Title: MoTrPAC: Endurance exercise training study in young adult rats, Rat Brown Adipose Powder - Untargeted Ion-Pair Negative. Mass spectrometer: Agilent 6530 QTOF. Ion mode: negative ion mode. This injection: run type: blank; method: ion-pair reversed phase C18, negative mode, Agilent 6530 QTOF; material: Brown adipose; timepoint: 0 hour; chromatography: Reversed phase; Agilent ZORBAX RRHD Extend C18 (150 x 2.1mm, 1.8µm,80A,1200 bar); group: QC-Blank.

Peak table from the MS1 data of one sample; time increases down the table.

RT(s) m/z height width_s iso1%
637 735.792 3.8e3 16 -
638 480.859 2.5e3 25 -
638 432.128 2.0e3 4 -
638 899.020 2.0e3 9 16
638 826.016 1.9e3 9 -
639 868.064 2.6e3 20 35
640 820.770 3.6e3 18 -
640 905.747 3.3e3 10 -
640 1075.702 2.2e3 13 -
640 1122.995 2.1e3 14 38
642 1160.678 1.7e3 16 -
643 310.904 1.9e3 15 -
644 990.724 2.0e3 24 -
649 1051.945 1.4e3 5 -
650 505.988 3.0e3 9 -
651 542.989 1.6e3 9 -
662 358.198 1.6e3 8 -
663 352.246 1.6e3 16 29
672 116.928 4.1e3 13 -
672 459.194 3.5e3 7 17
672 125.983 2.9e3 11 -
672 443.183 1.4e3 5 -
672 223.020 1.4e3 12 -
673 130.992 3.7e3 9 -
673 241.011 3.5e3 7 -
673 162.982 2.4e3 9 -
673 133.923 1.9e3 11 -
673 379.297 1.7e3 6 31
673 377.191 1.4e3 8 -
673 84.991 1.4e3 5 -
673 491.199 1.3e3 5 -
674 126.988 3.1e3 11 -
674 99.926 2.4e3 11 -
674 396.151 2.0e3 11 32
674 178.977 1.9e3 7 -
674 427.187 1.3e3 7 -
675 112.985 1.6e3 8 -
676 62.988 3.1e3 10 -
677 226.995 4.0e3 10 8
678 128.950 2.4e3 13 -
679 207.011 1.3e3 5 -
680 1038.018 3.0e3 16 -
680 1160.678 1.8e3 17 -
681 953.041 2.7e3 13 41
681 650.814 2.5e3 9 -
681 1075.701 2.2e3 15 -
682 565.837 2.8e3 10 -
682 868.063 2.4e3 23 -
682 310.904 2.4e3 11 -
682 1122.996 2.3e3 18 32
682 910.994 1.6e3 14 -
682 826.016 1.3e3 23 -
683 788.089 2.3e3 6 -
683 895.050 1.5e3 5 -
683 1065.003 1.3e3 5 -
684 395.882 3.1e3 10 -
684 644.091 1.3e3 8 -
684 990.016 1.3e3 6 -
685 339.302 3.5e3 9 -
687 607.149 1.8e3 5 -
687 862.079 1.7e3 4 -
688 415.213 3.4e3 7 21
688 437.195 1.3e3 5 -
691 352.245 1.4e3 9 -
692 1052.034 2.8e3 8 33
692 369.240 2.3e3 6 -
692 1137.011 2.1e3 8 43
693 882.081 4.2e3 6 30
693 712.125 3.1e3 7 29
693 797.102 3.0e3 7 28
693 627.147 2.0e3 7 -
694 967.056 3.5e3 7 23
694 226.996 2.7e3 14 -
694 119.036 1.6e3 10 -
700 357.312 3.3e3 8 29
700 343.260 2.4e3 6 -
702 259.001 2.0e3 15 -
704 485.335 2.4e3 9 -
704 486.336 1.4e3 4 -
705 380.033 1.6e3 7 -
707 62.987 2.5e3 12 -
714 180.990 2.2e3 15 -
714 808.598 1.3e3 12 -
716 357.312 3.3e3 6 29
719 1075.701 3.1e3 4 -
719 1160.678 2.4e3 6 -
719 390.000 2.0e3 7 -
719 141.017 2.0e3 19 -
719 305.022 1.9e3 12 -
719 276.995 1.9e3 12 -
719 387.026 1.4e3 12 -
719 212.995 1.3e3 17 -
720 509.190 2.3e3 5 -
720 425.973 2.0e3 11 -
720 545.016 2.0e3 8 -
721 465.987 3.8e3 9 -
721 276.992 1.9e3 12 -
721 468.962 1.8e3 10 -
721 245.033 1.6e3 8 -
721 504.934 1.5e3 7 -
721 547.990 1.4e3 8 -
721 899.021 1.3e3 10 -
722 301.981 3.6e3 10 -
722 456.997 3.6e3 8 25
722 943.998 3.4e3 6 104
722 729.775 3.1e3 16 -
722 538.999 3.0e3 7 20
722 541.973 2.8e3 7 -
722 380.941 2.7e3 7 -
722 462.944 1.9e3 7 -
722 386.958 1.7e3 10 -
722 808.736 1.5e3 9 -
722 389.931 1.3e3 6 -
723 559.820 3.8e3 12 -
723 459.970 3.1e3 8 -
723 644.092 2.4e3 16 22
723 389.864 2.1e3 10 -
723 501.958 1.7e3 9 -
723 580.988 1.3e3 10 -
723 319.954 1.3e3 18 -
724 474.843 3.1e3 10 -
724 723.052 1.9e3 13 42
724 234.976 1.9e3 23 -
724 423.001 1.5e3 12 -
724 392.966 1.5e3 7 36
724 544.948 1.4e3 8 -
724 676.051 1.4e3 10 -
724 977.983 1.4e3 12 -
724 474.910 1.3e3 5 -
724 211.133 1.3e3 5 -
724 395.940 1.3e3 6 -
725 808.030 2.9e3 12 20
725 899.731 2.6e3 17 -
725 559.113 1.5e3 13 -
725 723.758 1.4e3 8 -
725 474.975 1.4e3 8 -
725 375.993 1.4e3 5 -
726 480.860 4.0e3 32 -
726 984.708 3.0e3 18 -
726 243.899 2.3e3 11 -
726 1147.939 1.3e3 16 -
727 814.753 2.8e3 17 -
727 1069.685 2.2e3 20 -
728 1154.662 1.6e3 18 -
733 387.022 1.7e3 10 -
733 978.067 1.3e3 9 -
733 1032.002 1.3e3 39 -
735 143.992 3.1e3 21 -
735 899.105 1.5e3 9 -
736 119.036 1.8e3 9 -
736 62.988 1.8e3 23 -
736 424.052 1.8e3 10 -
736 305.023 1.4e3 6 -
736 723.133 1.3e3 9 -
736 383.291 1.3e3 11 -
736 984.078 1.3e3 7 -
737 395.150 2.2e3 27 -
737 243.899 2.0e3 18 -
738 905.747 3.9e3 25 -
738 430.329 3.5e3 7 27
739 380.280 2.1e3 7 -
739 387.028 1.7e3 15 -
739 947.025 1.5e3 20 -
740 1160.680 2.6e3 17 -
740 386.230 2.2e3 7 -
740 276.994 2.2e3 14 -
740 427.020 1.6e3 7 121
740 214.181 1.3e3 39 -
740 262.979 1.3e3 7 -
741 343.261 2.3e3 7 -
741 484.375 1.5e3 8 -
741 527.181 1.5e3 8 -
742 551.025 1.7e3 13 -
743 408.057 4.0e3 7 -
743 1075.703 3.0e3 56 -
743 990.725 2.9e3 23 -
743 405.080 1.8e3 5 -
743 226.146 1.6e3 5 -
743 431.021 1.4e3 22 -
744 410.053 1.7e3 7 -
744 311.122 1.5e3 5 -
745 820.770 4.2e3 41 -
745 417.017 1.4e3 17 -
745 421.015 1.3e3 5 -
746 352.246 1.7e3 8 -
746 387.021 1.5e3 8 -
746 465.995 1.3e3 13 -
747 516.999 1.6e3 13 -
747 611.019 1.6e3 7 -
747 523.018 1.6e3 12 -
747 525.020 1.4e3 19 -
748 1009.103 3.8e3 6 28
748 754.172 2.7e3 5 -
748 1179.059 2.2e3 7 -
748 839.150 2.1e3 8 -
748 918.109 1.9e3 6 -
748 748.155 1.8e3 9 -
748 1003.088 1.7e3 6 -
748 627.029 1.6e3 11 -
748 1088.064 1.5e3 8 -
